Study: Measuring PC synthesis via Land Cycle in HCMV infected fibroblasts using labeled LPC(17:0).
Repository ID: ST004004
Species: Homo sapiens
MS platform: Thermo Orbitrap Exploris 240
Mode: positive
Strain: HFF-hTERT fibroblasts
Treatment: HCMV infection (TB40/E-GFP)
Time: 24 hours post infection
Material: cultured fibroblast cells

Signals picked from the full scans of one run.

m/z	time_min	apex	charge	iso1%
1722.4680	12.34	1.2e5	1	115
1377.3131	12.34	1.1e5	1	122
732.5522	12.34	1.0e5	-	-
503.1074	12.34	6.1e4	-	-
689.5632	12.35	4.6e5	1	60
682.6493	12.35	2.1e5	1	52
651.6071	12.35	1.7e5	1	58
762.2184	12.35	1.6e5	-	-
662.6084	12.35	1.0e5	-	-
809.5641	12.35	1.0e5	-	-
949.7440	12.35	1.0e5	1	88
247.2418	12.35	9.1e4	-	-
215.1794	12.35	8.7e4	-	-
955.7717	12.35	7.5e4	-	-
531.4616	12.35	7.5e4	-	-
489.4151	12.35	7.1e4	-	-
295.1904	12.35	6.0e4	-	-
1302.2069	12.36	7.4e5	1	67
1403.3280	12.36	7.0e5	1	124
932.8637	12.36	7.0e5	-	-
1969.8312	12.36	6.8e5	1	170
1974.7872	12.36	6.8e5	1	163
724.6965	12.36	5.5e5	1	56
950.8170	12.36	5.5e5	1	65
1019.9512	12.36	5.3e5	1	68
741.5767	12.36	4.1e5	1	42
1532.3559	12.36	2.9e5	1	110
1390.3155	12.36	2.4e5	-	-
577.5189	12.36	2.2e5	-	-
1034.9108	12.36	2.2e5	1	72
243.2107	12.36	2.0e5	-	-
750.7123	12.36	2.0e5	1	56
1362.2847	12.36	1.9e5	-	-
1389.3102	12.36	1.6e5	-	-
1340.1629	12.36	1.6e5	1	105
287.2733	12.36	1.5e5	-	-
259.2419	12.36	1.5e5	-	-
1346.2505	12.36	1.4e5	1	86
313.2891	12.36	1.3e5	-	-
1361.2827	12.36	1.3e5	-	-
273.2577	12.36	1.2e5	-	-
735.5598	12.36	1.2e5	-	-
221.1172	12.36	1.0e5	-	-
1334.2500	12.36	1.0e5	-	-
203.1794	12.36	9.9e4	-	-
977.8354	12.36	9.7e4	-	-
209.2012	12.36	9.4e4	-	-
481.4250	12.36	9.0e4	-	-
371.1013	12.36	6.5e4	-	-
538.1628	12.36	6.2e4	-	-
923.8829	12.37	3.4e5	1	31
257.2264	12.37	1.5e5	-	-
1063.8664	12.37	1.3e5	-	-
835.2391	12.37	1.3e5	-	-
803.5468	12.37	1.1e5	-	-
386.3781	12.37	1.0e5	-	-
228.2322	12.37	7.5e4	-	-
454.3971	12.37	7.5e4	-	-
1059.9145	12.37	7.3e4	-	-
380.3527	12.37	6.3e4	-	-
758.5670	12.38	1.3e5	-	-
724.6603	12.38	8.7e4	-	-
663.6094	12.38	8.6e4	-	-
492.4265	12.38	6.9e4	-	-
701.2526	12.38	6.8e4	-	-
412.1886	12.38	5.9e4	-	-
616.4630	12.39	1.4e5	1	35
731.5478	12.39	9.4e4	-	-
603.5344	12.40	1.0e5	-	-
1064.8701	12.40	8.8e4	-	-
706.6496	12.41	3.0e5	1	43
790.7435	12.41	2.4e5	1	39
914.8166	12.41	1.7e5	1	88
1307.2360	12.41	1.4e5	1	110
843.7413	12.41	1.1e5	-	-
558.4211	12.41	1.1e5	-	-
712.6082	12.41	7.7e4	-	-
1558.3710	12.41	7.5e4	1	149
410.3475	12.41	6.7e4	-	-
565.5664	12.41	5.8e4	-	-
1312.1901	12.42	2.1e5	1	98
223.0637	12.42	6.0e4	-	-
905.8264	12.44	4.4e5	-	-
931.7726	12.44	2.3e5	1	66
656.6336	12.45	1.3e5	1	61
975.7599	12.45	9.0e4	-	-
718.5314	12.45	6.6e4	-	-
661.5895	12.46	7.0e5	1	39
744.6654	12.46	5.1e5	1	60
923.7464	12.46	2.3e5	1	72
1350.2059	12.46	6.5e4	1	121
1010.9106	12.47	5.9e5	1	79
828.7591	12.47	4.4e5	1	73
740.7240	12.47	3.9e5	1	55
749.6206	12.47	2.6e5	1	56
996.8957	12.47	1.7e5	1	72
976.8319	12.47	1.6e5	-	-
968.8628	12.47	1.3e5	1	71
814.7428	12.47	1.1e5	1	56
802.7428	12.47	9.9e4	-	-
1022.9114	12.47	9.8e4	-	-
877.7271	12.47	8.7e4	-	-
803.7466	12.47	8.6e4	-	-
958.7921	12.47	6.8e4	-	-
885.7308	12.47	6.3e4	-	-
780.7504	12.48	5.0e5	-	-
952.8327	12.48	4.8e5	1	82
1036.9263	12.48	3.8e5	1	78
736.6967	12.48	3.2e5	-	-
869.7566	12.48	2.6e5	1	83
906.8506	12.48	2.0e5	1	66
721.6609	12.48	1.9e5	1	53
998.9097	12.48	1.7e5	-	-
750.5590	12.48	1.5e5	-	-
940.8327	12.48	1.2e5	-	-
383.3674	12.48	1.1e5	-	-
1338.2054	12.48	9.1e4	1	107
366.3731	12.48	8.8e4	-	-
617.4663	12.48	8.6e4	-	-
740.6767	12.48	8.4e4	-	-
751.7156	12.48	8.4e4	-	-
1060.9252	12.48	8.3e4	-	-
880.7439	12.48	7.1e4	-	-
904.7445	12.48	6.2e4	-	-
887.7454	12.48	5.8e4	-	-
957.7879	12.50	1.2e5	-	-
649.5895	12.50	8.5e4	-	-
1376.2204	12.50	6.6e4	1	132
767.5928	12.50	6.3e4	-	-
764.7281	12.51	4.8e5	1	59
737.7002	12.51	1.7e5	-	-
715.5789	12.51	1.7e5	1	55
781.7536	12.51	9.5e4	-	-
882.7905	12.51	7.8e4	1	41
1364.2209	12.51	5.8e4	1	93
906.2593	12.52	6.6e4	-	-
1052.8647	12.54	8.2e4	-	-
1795.4898	12.55	6.2e4	1	108
890.8170	12.56	7.0e5	1	72
974.9086	12.57	6.5e5	1	62
895.7732	12.57	1.9e5	-	-
770.6810	12.58	3.5e5	1	56
854.7747	12.58	2.5e5	1	62
675.6054	12.58	2.4e5	1	50
775.6362	12.58	1.6e5	1	65
754.7427	12.58	1.3e5	1	64
670.6490	12.58	1.0e5	1	43
1062.9425	12.58	7.2e4	1	54
840.7585	12.59	5.7e4	1	70
703.5813	12.60	7.4e4	1	59
687.6051	12.61	5.8e5	1	53
766.7437	12.61	5.5e5	1	60
682.6498	12.61	4.6e5	1	53
873.7328	12.61	1.2e5	1	56
1012.9264	12.62	5.8e5	1	82
894.8485	12.62	4.6e5	1	55
933.7879	12.62	2.7e5	1	62
908.8634	12.62	2.3e5	1	80
1000.9260	12.62	1.8e5	1	66
978.8476	12.62	1.2e5	1	82
968.7700	12.62	8.6e4	1	61
1317.1149	12.62	7.9e4	-	-
1024.9251	12.62	7.4e4	-	-
748.6790	12.62	6.4e4	-	-
1053.8676	12.62	6.1e4	-	-
1015.9375	12.62	6.0e4	-	-
921.7878	12.62	5.7e4	-	-
903.7412	12.63	8.9e4	-	-
725.6207	12.64	7.3e5	1	62
916.8326	12.64	2.3e5	1	81
790.7435	12.64	2.0e5	1	65
762.7122	12.64	1.5e5	1	48
240.2685	12.64	9.1e4	-	-
663.6068	12.64	7.6e4	-	-
741.5944	12.66	9.9e4	1	60
922.7920	12.66	5.9e4	-	-
776.7280	12.67	6.0e4	-	-
425.1740	12.69	9.0e4	-	-
951.7606	12.69	8.4e4	1	76
920.8640	12.70	6.3e5	1	67
899.7464	12.70	2.2e5	1	69
1319.1281	12.70	7.7e4	-	-
1038.9421	12.73	1.9e5	-	-
708.6658	12.73	9.6e4	1	64
792.7583	12.73	9.1e4	1	59
713.6206	12.74	8.9e4	1	51
959.8040	12.74	7.9e4	-	-
751.6365	12.75	1.3e5	1	65
675.5539	12.75	7.2e4	-	-
954.8483	12.76	3.5e5	1	68
946.8794	12.77	5.5e5	1	59
1323.2657	12.77	3.8e5	1	82
746.6812	12.77	3.1e5	1	61
1407.3597	12.77	2.6e5	1	104
712.6966	12.77	2.5e5	1	51
830.7748	12.77	2.3e5	1	72
1039.9456	12.77	1.7e5	1	45
925.7618	12.77	1.6e5	1	53
1980.8349	12.77	8.4e4	1	123
1328.2208	12.78	6.5e5	1	107
